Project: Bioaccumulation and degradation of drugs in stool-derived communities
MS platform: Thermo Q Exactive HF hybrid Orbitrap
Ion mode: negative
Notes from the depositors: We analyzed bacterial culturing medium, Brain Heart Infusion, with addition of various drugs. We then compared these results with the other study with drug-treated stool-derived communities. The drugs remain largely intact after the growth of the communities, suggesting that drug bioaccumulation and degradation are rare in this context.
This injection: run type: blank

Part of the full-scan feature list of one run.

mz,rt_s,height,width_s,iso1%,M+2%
124.9542,144,2.3e4,3,-,-
87.9244,144,1.2e5,9,-,-
518.7383,144,5.8e4,4,-,-
417.8052,144,4.5e4,7,-,-
554.7536,144,3.8e4,6,-,-
387.8701,144,3.2e4,7,-,-
456.7555,144,2.5e4,2,-,-
440.7945,144,2.4e4,4,-,-
506.7374,144,2.3e4,3,-,-
408.7848,144,5.3e4,6,-,-
342.8243,144,4.5e4,8,-,-
113.0075,144,1.9e5,2,-,-
207.9183,144,1.7e5,10,-,-
385.8738,144,1.7e5,13,-,-
196.8941,144,1.4e5,10,-,-
404.8462,144,7.1e4,6,-,-
112.9893,144,6.1e4,10,-,-
389.8104,144,5.1e4,6,-,-
403.8316,144,3.6e4,3,-,-
323.0140,144,3.5e4,5,-,-
368.8304,144,3.1e4,6,-,-
187.9283,144,3.0e4,4,-,-
416.8176,144,2.8e4,4,-,-
105.9351,144,2.5e4,7,-,-
418.8136,145,2.0e5,4,15,15
191.9318,145,1.3e5,12,-,-
349.8673,145,9.9e4,9,-,-
367.8629,145,8.2e4,8,-,-
112.9983,145,5.6e4,13,-,-
242.9066,145,5.3e4,4,-,-
103.9194,145,4.5e4,15,-,-
137.9859,145,4.4e4,11,-,-
310.9022,145,4.0e4,8,-,-
319.0388,145,3.2e4,5,-,-
389.8417,145,3.0e4,4,-,-
283.8930,145,2.9e4,3,-,-
173.0814,145,2.7e4,6,-,-
126.0189,145,2.5e4,4,-,-
262.8539,145,9.0e4,8,-,-
190.9750,145,8.8e4,3,-,-
98.9060,145,5.7e4,8,-,-
188.9124,145,5.6e4,5,-,-
159.0293,145,5.2e4,3,-,-
226.9948,145,4.4e4,5,-,-
233.9706,145,3.8e4,10,-,-
264.8509,145,3.7e4,8,-,-
274.8806,145,3.1e4,7,-,-
113.0062,146,2.2e5,2,-,-
94.9797,146,1.4e5,11,-,-
190.8784,146,7.0e4,7,-,-
278.9302,146,6.4e4,8,-,-
159.0069,146,6.0e4,8,-,-
331.9327,146,3.6e4,11,-,-
277.1843,146,3.0e4,12,-,-
125.0048,146,2.8e4,5,-,-
110.0239,146,2.7e4,3,-,-
204.9926,146,2.4e4,4,-,-
140.9815,146,2.2e4,7,-,-
210.9689,146,9.9e4,7,-,-
209.9339,146,7.3e4,3,-,-
497.9372,146,6.2e4,2,-,-
224.9991,146,3.9e4,2,-,-
291.2001,146,3.5e4,11,-,-
136.8624,146,2.3e5,14,-,-
235.9535,146,2.1e5,3,-,-
301.0185,146,1.6e5,2,-,-
281.9668,146,1.4e5,2,-,-
288.9470,146,1.3e5,3,-,-
123.9012,146,1.2e5,9,-,-
300.0292,146,1.1e5,2,-,-
144.9766,146,9.2e4,3,-,-
252.9943,146,9.0e4,6,-,-
447.9546,146,8.9e4,2,-,-
283.9638,146,8.8e4,2,-,-
290.9428,146,5.8e4,4,-,-
237.9494,146,5.7e4,3,-,-
89.9402,146,5.1e4,5,-,-
515.9423,146,5.0e4,3,-,-
290.9892,146,4.2e4,2,-,-
122.9892,146,4.1e4,6,-,-
256.0187,146,3.9e4,2,-,-
138.8594,146,3.7e4,6,-,-
313.9310,146,3.5e4,2,-,-
171.0068,146,3.3e4,6,-,-
188.9839,146,3.1e4,7,-,-
87.0191,146,3.0e4,6,-,-
211.9305,146,2.9e4,6,-,-
219.0085,146,2.9e4,3,-,-
157.0501,146,2.6e4,7,-,-
364.9282,146,2.6e4,2,-,-
283.0042,146,2.2e4,5,-,-
370.0119,147,2.0e5,3,22,-
224.0812,147,1.4e5,3,-,-
88.9871,147,9.4e4,8,-,-
173.9570,147,9.3e4,8,-,-
223.0198,147,6.0e4,9,-,-
215.0326,147,5.5e4,6,-,-
362.8757,147,5.1e4,7,-,-
359.9831,147,4.6e4,2,-,-
449.9549,147,4.2e4,3,-,-
353.9957,147,4.2e4,2,-,-
125.8991,147,3.9e4,12,-,-
212.9272,147,3.4e4,6,-,-
217.0294,147,2.8e4,3,-,-
290.8852,147,2.7e4,4,-,-
73.0285,147,2.4e4,8,-,-
112.9626,147,2.4e5,2,-,-
289.8857,147,1.8e5,8,-,-
339.8385,147,1.6e5,3,-,-
191.0193,147,1.2e5,6,-,-
229.8742,147,9.0e4,4,-,-
112.9889,147,8.0e4,16,-,-
168.9804,147,6.1e4,4,-,-
143.9513,147,5.4e4,3,-,-
165.0187,147,4.6e4,7,-,-
306.0200,147,4.3e4,2,-,-
250.9985,147,3.4e4,3,-,-
259.9187,147,3.2e4,13,-,-
331.0224,147,2.9e4,3,-,-
111.0060,147,2.8e4,11,-,-
149.0070,147,2.8e4,5,-,-
126.0301,147,2.6e4,3,-,-
233.9299,148,2.5e5,3,-,-
188.9411,148,1.8e5,3,-,-
239.9030,148,1.7e5,10,-,-
186.9334,148,1.4e5,3,-,-
249.0193,148,9.5e4,3,-,-
279.8568,148,8.2e4,3,-,-
340.8701,148,6.1e4,6,-,-
333.8958,148,5.7e4,8,-,-
128.0077,148,4.6e4,18,-,-
234.8721,148,4.4e4,6,-,-
235.9084,148,4.3e4,9,-,-
239.8712,148,3.7e4,4,-,-
296.9408,148,3.3e4,7,-,-
199.0220,148,3.1e4,3,-,-
158.9779,148,3.1e4,3,-,-
277.8767,148,2.9e4,4,-,-
171.0658,148,2.8e4,9,-,-
147.0292,148,2.6e4,6,-,-
325.8624,148,2.6e5,5,16,43
315.8335,148,2.6e5,3,-,-
142.9811,148,2.3e5,8,-,-
168.8357,148,1.9e5,3,-,-
317.8302,148,1.9e5,3,-,-
235.0034,148,1.5e5,3,-,-
172.8297,148,1.5e5,3,-,-
255.8223,148,1.4e5,2,-,-
267.0100,148,1.3e5,3,-,-
257.8192,148,1.2e5,2,-,-
265.8511,148,1.1e5,3,-,-
185.9469,148,1.1e5,3,-,-
217.0127,148,9.5e4,5,-,-
219.8452,148,9.1e4,3,-,-
275.8797,148,8.4e4,4,-,-
157.9306,148,7.7e4,4,-,-
267.8482,148,7.4e4,3,-,-
174.8283,148,7.3e4,4,-,-
103.0028,148,7.1e4,6,-,-
240.8707,148,6.9e4,6,-,-
142.9434,148,6.2e4,3,-,-
347.8325,148,5.8e4,3,-,-
248.9218,148,5.6e4,4,-,-
349.8294,148,5.4e4,2,-,-
221.8423,148,5.2e4,3,-,-
189.9398,148,5.0e4,4,-,-
265.0144,148,4.8e4,3,-,-
319.8273,148,4.7e4,2,-,-
221.9026,148,4.2e4,3,-,-
176.9489,148,4.1e4,6,-,-
231.0285,148,3.9e4,5,-,-
184.0069,148,2.8e4,7,-,-
362.7793,148,2.7e4,3,-,-
141.0163,148,2.5e4,11,-,-
281.8537,148,2.5e4,3,-,-
112.0145,148,2.3e4,3,-,-
171.9100,149,1.6e5,4,-,-
372.8081,149,1.4e5,4,33,-
174.9556,149,1.3e5,7,-,-
206.9055,149,1.1e5,4,-,-
94.9797,149,1.1e5,5,-,-
307.8964,149,8.1e4,8,-,-
264.8820,149,4.8e4,9,-,-
202.9285,149,4.7e4,4,-,-
242.8730,149,3.7e4,6,-,-
393.8495,149,3.6e4,3,-,-
128.0622,149,3.5e4,4,-,-
197.8518,149,3.5e4,2,-,-
281.0254,149,3.3e4,8,-,-
159.8919,149,3.3e4,4,-,-
94.9242,149,3.3e4,3,-,-
309.8920,149,3.2e4,9,-,-
111.0077,149,2.6e4,5,-,-
215.8766,149,2.2e5,3,-,-
146.9220,149,2.0e5,8,-,-
294.8311,149,1.0e5,3,-,-
90.9327,149,1.0e5,5,-,-
317.8805,149,9.2e4,7,-,-
148.9181,149,8.3e4,6,-,-
408.8576,149,5.1e4,4,-,-
237.8710,149,5.0e4,5,-,-
276.8876,149,4.7e4,3,-,-
315.9380,149,4.3e4,4,-,-
277.8284,149,4.2e4,2,-,-
256.8881,149,3.9e4,2,-,-
198.9880,149,3.8e4,2,-,-
218.8532,149,3.8e4,5,-,-
474.8343,149,3.2e4,3,-,-
252.9107,149,2.6e4,3,-,-
275.8879,149,2.1e5,4,-,-
232.9246,149,2.0e5,8,-,-
192.9110,149,1.9e5,4,-,-
135.8940,149,9.6e4,3,-,-
271.8968,149,8.8e4,4,-,-
137.0237,149,8.7e4,21,-,-
199.8505,149,7.8e4,3,-,-
217.8537,149,7.0e4,3,-,-
351.8686,149,6.7e4,5,-,-
238.9127,149,5.7e4,3,-,-
143.9150,149,4.6e4,3,-,-
175.9081,149,4.1e4,3,-,-
132.8995,149,4.1e4,2,-,-
148.9385,149,3.8e4,4,-,-
259.9095,149,3.3e4,8,-,-
137.8911,149,2.9e4,2,-,-
159.9385,149,2.9e4,3,-,-
486.8015,149,2.9e4,2,-,-
164.9999,149,2.3e4,7,-,-
285.9088,150,2.0e5,9,-,-
196.9016,150,2.0e5,4,-,-
115.8963,150,1.4e5,7,-,-
300.9121,150,7.6e4,4,-,-
202.9970,150,7.1e4,3,-,-
238.8699,150,5.7e4,7,-,-
220.9596,150,5.0e4,6,-,-
368.8995,150,4.1e4,3,-,-
406.8468,150,4.0e4,5,-,-
78.9581,150,3.8e4,7,-,-
233.9241,150,3.4e4,8,-,-
119.9068,150,3.2e4,3,-,-
215.0094,150,3.2e4,16,-,-
174.9553,150,1.6e5,2,-,-
403.8786,150,1.3e5,4,23,-
154.9467,150,8.2e4,8,-,-
240.9452,150,8.1e4,5,-,-
119.9462,150,8.1e4,3,-,-
472.8340,150,6.3e4,5,-,-
238.8357,150,6.0e4,6,-,-
316.8747,150,5.4e4,5,-,-
89.9248,150,5.0e4,6,-,-
242.9434,150,4.8e4,4,-,-
308.9329,150,4.6e4,6,-,-
353.8962,150,3.9e4,5,-,-
156.9749,150,3.8e4,6,-,-
214.8590,150,3.6e4,3,-,-
159.0850,150,3.0e4,13,-,-
270.0525,151,2.5e5,2,-,-
104.9530,151,1.3e5,5,-,-
133.0499,151,1.3e5,20,-,-
286.9119,151,7.5e4,3,-,-
219.9628,151,6.0e4,7,-,-
171.9464,151,5.7e4,3,-,-
115.9148,151,5.1e4,5,-,-
236.9528,151,5.0e4,5,-,-
212.9647,151,4.7e4,6,-,-
187.0220,151,4.6e4,5,-,-
290.8941,151,3.9e4,3,-,-
200.9526,151,3.3e4,6,-,-
288.9090,151,3.1e4,2,-,-
337.0295,151,2.8e4,11,-,-
92.9274,151,2.6e4,3,-,-
255.8805,151,1.1e5,4,-,-
272.0527,151,1.1e5,2,-,-
340.0401,151,1.0e5,2,-,-
119.9235,151,8.2e4,5,-,-
375.8780,151,4.4e4,4,-,-
384.8622,151,4.3e4,5,-,-
186.0767,151,2.9e4,22,-,-
508.7831,151,2.3e4,3,-,-
264.9345,152,1.0e5,5,-,-
408.0281,152,8.3e4,3,-,-
224.9084,152,5.6e4,5,-,-
224.0470,152,5.5e4,2,-,-
324.9080,152,4.7e4,10,-,-
240.9287,152,4.7e4,7,-,-
256.9206,152,4.3e4,11,-,-
159.0656,152,4.3e4,16,-,-
274.0481,152,3.2e4,2,-,-
246.9449,152,3.1e4,6,-,-
405.0191,152,2.7e4,2,-,-
128.9277,152,1.4e5,4,-,-
332.9222,152,1.3e5,4,-,-
400.9095,152,1.2e5,3,-,-
308.9163,152,6.2e4,5,-,-
249.0332,152,4.1e4,4,-,-
112.0032,152,3.3e4,12,-,-
91.9383,152,3.0e4,3,-,-
181.0174,152,2.8e4,3,-,-
252.9034,152,2.0e5,17,13,-
468.8971,152,9.2e4,3,-,-
442.8942,152,8.9e4,4,-,-
187.1084,152,6.5e4,45,-,-
97.9305,152,6.1e4,5,-,-
306.8234,152,5.6e4,5,-,-
322.9140,152,5.5e4,5,-,-
348.8859,152,4.7e4,3,-,-
476.0155,152,4.4e4,2,-,-
124.1211,152,4.2e4,4,-,-
139.0142,152,4.0e4,21,-,-
200.0925,152,3.5e4,33,-,-
244.8486,152,3.3e4,8,-,-
83.9298,152,3.2e4,5,-,-
152.9998,152,2.9e4,3,-,-
312.8364,153,2.5e5,6,-,-
306.9193,153,1.4e5,5,-,-
388.8786,153,1.2e5,4,-,-
229.1556,153,1.2e5,17,-,-
330.8993,153,1.1e5,7,-,-
114.9890,153,1.0e5,7,-,-
133.9228,153,8.9e4,5,-,-
614.8238,153,6.8e4,3,-,-
466.8741,153,6.4e4,3,-,-
185.9156,153,5.5e4,4,-,-
392.8956,153,4.3e4,5,-,-
469.9136,153,4.1e4,2,-,-
175.9240,153,4.1e4,9,-,-
130.9282,153,4.1e4,7,-,-
84.9377,153,3.8e4,8,-,-
62.2398,153,3.3e4,4,-,-
164.0347,153,3.1e4,15,-,-
157.0499,153,2.8e4,3,-,-
342.8728,153,2.5e5,4,12,-
410.8606,153,2.1e5,4,-,-
530.8660,153,1.3e5,3,-,-
238.9316,153,1.3e5,5,-,-
478.8480,153,1.3e5,4,-,-
274.8852,153,1.0e5,3,-,-
374.9066,153,1.0e5,4,-,-
105.0185,153,7.8e4,9,-,-
142.9955,153,7.3e4,4,-,-
510.8816,153,6.3e4,3,-,-
401.9257,153,6.2e4,4,-,-
95.9752,153,5.5e4,10,-,-
62.2406,153,3.5e4,3,-,-
131.0535,153,3.4e4,4,-,-
436.8791,153,3.4e4,4,-,-
456.8660,153,3.2e4,3,-,-
79.2367,153,3.2e4,3,-,-
656.8861,154,2.4e5,3,-,-
462.8787,154,1.8e5,4,-,-
464.8787,154,1.6e5,3,-,-
724.8734,154,1.3e5,2,-,-
598.8535,154,1.2e5,3,-,-
112.9894,154,9.5e4,21,-,-
546.8359,154,9.2e4,3,-,-
536.8850,154,8.4e4,3,-,-
84.9898,154,7.5e4,5,-,-
792.8608,154,7.3e4,2,-,-
668.8426,154,6.2e4,2,-,-
196.0224,154,5.5e4,4,-,-
209.1220,154,5.5e4,3,-,-
604.8724,154,4.8e4,2,-,-
371.9011,154,3.8e4,3,-,-
374.8107,154,3.5e4,3,-,-
376.9040,154,2.9e4,4,-,-
72.0082,154,2.7e4,6,-,-
169.0614,154,2.2e4,5,-,-
75.0078,154,2.1e5,10,-,-
532.8666,154,1.3e5,3,-,-
398.8864,154,1.2e5,4,-,-
600.8542,154,9.5e4,4,-,-
333.9383,154,6.9e4,4,-,-
88.0031,154,6.2e4,4,-,-
265.9507,154,5.4e4,5,-,-
578.8694,154,5.1e4,3,-,-
534.8618,154,4.7e4,3,-,-
443.8657,154,3.9e4,4,-,-
682.8114,154,3.8e4,2,-,-
225.0614,154,1.1e5,5,-,-
293.0493,154,7.2e4,3,-,-
504.9372,154,5.9e4,2,-,-
278.9813,154,4.8e4,2,-,-
86.9855,154,4.5e4,4,-,-
422.8165,154,4.4e4,6,-,-
359.9539,154,4.3e4,2,-,-
386.8621,154,4.2e4,2,-,-
126.0301,154,3.2e4,11,-,-
392.8215,154,2.7e4,2,-,-
300.9744,155,1.7e5,2,-,-
368.9619,155,9.9e4,2,-,-
155.9908,155,8.3e4,3,-,-
436.9493,155,7.8e4,2,-,-
435.8943,155,4.0e4,7,-,-
147.9462,155,3.3e4,2,-,-
291.9663,155,3.2e4,2,-,-
232.9866,155,2.0e5,2,-,-
164.9987,155,1.1e5,2,-,-
115.9240,155,1.1e5,5,-,-
354.8289,155,6.2e4,7,-,-
378.9176,155,5.8e4,2,-,-
